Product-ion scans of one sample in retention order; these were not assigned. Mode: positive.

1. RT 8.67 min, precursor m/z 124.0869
strong (>30%): 124.0875
medium (5-30%): 123.0909 124.0216 124.0548 124.1391

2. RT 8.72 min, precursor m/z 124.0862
strong (>30%): 124.0876
medium (5-30%): 123.0922 124.0340 124.0542
weak (<5%): 124.1486

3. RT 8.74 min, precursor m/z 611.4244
strong (>30%): 361.2611 611.4285
medium (5-30%): 203.1271 233.1750 330.0570 352.7499 430.2812 577.3175 592.4449 609.9103

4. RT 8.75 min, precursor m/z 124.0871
strong (>30%): 124.0877
medium (5-30%): 107.0647

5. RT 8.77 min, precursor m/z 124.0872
strong (>30%): 124.0880
medium (5-30%): 83.0665

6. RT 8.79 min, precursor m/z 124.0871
strong (>30%): 124.0874
medium (5-30%): 96.0800

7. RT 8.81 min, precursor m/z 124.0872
strong (>30%): 124.0873
medium (5-30%): 123.0923 124.0407 124.1618

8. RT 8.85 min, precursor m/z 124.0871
strong (>30%): 124.0873
medium (5-30%): 123.0676 123.0907 124.0416

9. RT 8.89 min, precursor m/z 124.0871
strong (>30%): 124.0874
medium (5-30%): 123.0918 124.0439 124.2547
weak (<5%): 123.2246

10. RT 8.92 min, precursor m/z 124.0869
strong (>30%): 123.0929 124.0882
medium (5-30%): 124.0444

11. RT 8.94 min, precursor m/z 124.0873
strong (>30%): 124.0862
medium (5-30%): 123.0546 123.0743 123.0922 124.0367 124.1171

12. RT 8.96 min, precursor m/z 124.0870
strong (>30%): 124.0864
medium (5-30%): 108.0620

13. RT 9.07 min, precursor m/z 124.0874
strong (>30%): 124.0864
medium (5-30%): 123.0922 124.0385 124.1330

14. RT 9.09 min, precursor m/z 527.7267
strong (>30%): 190.9013 376.8307 525.3619
medium (5-30%): 90.9614 165.0604 208.9122 286.2836 312.9366 384.9966 392.7249

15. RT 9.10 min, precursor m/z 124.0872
strong (>30%): 124.0864
medium (5-30%): 123.0910 124.0354
weak (<5%): 124.2662

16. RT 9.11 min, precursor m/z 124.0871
strong (>30%): 124.0873
medium (5-30%): 122.0713

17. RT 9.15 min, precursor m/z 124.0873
strong (>30%): 124.0867
weak (<5%): 83.0626

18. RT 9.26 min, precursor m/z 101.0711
strong (>30%): 100.9540 101.0712
medium (5-30%): 101.1142

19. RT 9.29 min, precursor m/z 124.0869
strong (>30%): 124.0867
medium (5-30%): 123.0929 123.1297 124.0391 124.1172
weak (<5%): 124.1683

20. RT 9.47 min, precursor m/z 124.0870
strong (>30%): 124.0859
medium (5-30%): 123.0938 123.9639 124.0366

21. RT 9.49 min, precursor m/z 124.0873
strong (>30%): 124.0842
medium (5-30%): 123.0718 123.0917 123.9638 124.0370

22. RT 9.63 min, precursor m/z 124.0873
strong (>30%): 124.0860
medium (5-30%): 123.0891 123.9617 124.0193 124.0348 124.1214

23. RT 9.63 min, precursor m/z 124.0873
strong (>30%): 124.0867
medium (5-30%): 83.0625

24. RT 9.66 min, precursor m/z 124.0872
strong (>30%): 123.0895 124.0857
medium (5-30%): 123.9307 124.0190 124.0350

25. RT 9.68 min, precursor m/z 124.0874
strong (>30%): 124.0873
medium (5-30%): 123.0927 123.9639 124.0345 124.1547
weak (<5%): 123.9262

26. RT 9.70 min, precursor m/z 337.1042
strong (>30%): 337.1032
medium (5-30%): 101.0497 222.9979 269.0096 335.1803
weak (<5%): 306.9368

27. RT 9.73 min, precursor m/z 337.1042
strong (>30%): 337.1046
medium (5-30%): 104.9931 223.0960 252.0400 262.1812 268.2263 268.9606 277.1013 289.0150 335.2460

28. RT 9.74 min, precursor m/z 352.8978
strong (>30%): 90.9763 115.1039 147.0533 158.9639 216.9197 226.9587 284.8961 307.1916 335.2314 349.8110

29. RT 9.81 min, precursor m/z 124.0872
strong (>30%): 124.0871
medium (5-30%): 123.0886
weak (<5%): 123.9951

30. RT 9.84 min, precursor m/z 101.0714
strong (>30%): 101.0701 101.0878

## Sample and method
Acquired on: maXis
Run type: blank
Method: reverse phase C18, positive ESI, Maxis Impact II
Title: Lululemon clothes study
Keywords: clothes, beauty
